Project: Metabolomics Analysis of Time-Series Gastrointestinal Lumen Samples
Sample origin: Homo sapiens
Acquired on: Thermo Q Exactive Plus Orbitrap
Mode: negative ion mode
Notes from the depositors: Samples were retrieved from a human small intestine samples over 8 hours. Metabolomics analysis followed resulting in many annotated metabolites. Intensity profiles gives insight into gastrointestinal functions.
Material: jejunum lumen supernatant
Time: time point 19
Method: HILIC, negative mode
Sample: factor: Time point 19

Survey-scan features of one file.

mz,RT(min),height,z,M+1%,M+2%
129.018,1.51,1.9e5,-,-,-
96.958,1.51,1.5e5,-,-,-
255.821,1.51,9.2e4,-,-,-
291.199,1.51,7.2e4,-,-,-
140.034,1.51,5.9e4,-,-,-
112.998,1.52,3.8e5,-,-,-
294.137,1.52,3.5e5,-,-,-
239.996,1.52,2.7e5,-,-,-
159.065,1.52,2.0e5,-,-,-
191.045,1.52,1.9e5,-,-,-
249.152,1.52,1.4e5,-,-,-
197.806,1.52,1.3e5,-,-,-
195.809,1.52,9.9e4,-,-,-
257.818,1.52,9.7e4,-,-,-
115.002,1.52,7.8e4,-,-,-
241.143,1.52,7.3e4,-,-,-
169.013,1.52,6.8e4,-,-,-
277.183,1.52,6.0e4,-,-,-
551.303,1.52,1.4e5,1,30,-
163.023,1.52,1.1e5,-,-,-
209.055,1.52,9.3e4,-,-,-
213.112,1.52,7.9e4,-,-,-
256.154,1.52,7.8e4,-,-,-
255.113,1.52,7.4e4,-,-,-
331.129,1.52,7.4e4,-,-,-
199.803,1.52,6.6e4,-,-,-
207.011,1.53,2.7e5,1,9,-
222.089,1.53,1.7e5,-,-,-
413.162,1.53,1.2e5,1,19,-
199.006,1.53,7.2e4,-,-,-
92.926,1.53,1.5e5,-,-,-
254.100,1.53,1.1e5,-,-,-
145.049,1.53,9.9e4,-,-,-
160.840,1.53,9.9e4,-,-,-
244.071,1.53,6.7e4,-,-,-
119.945,1.54,1.6e5,-,-,-
211.096,1.54,1.1e5,1,13,-
251.058,1.54,9.4e4,-,-,-
413.300,1.54,6.8e4,1,21,-
132.866,1.54,5.0e5,-,-,-
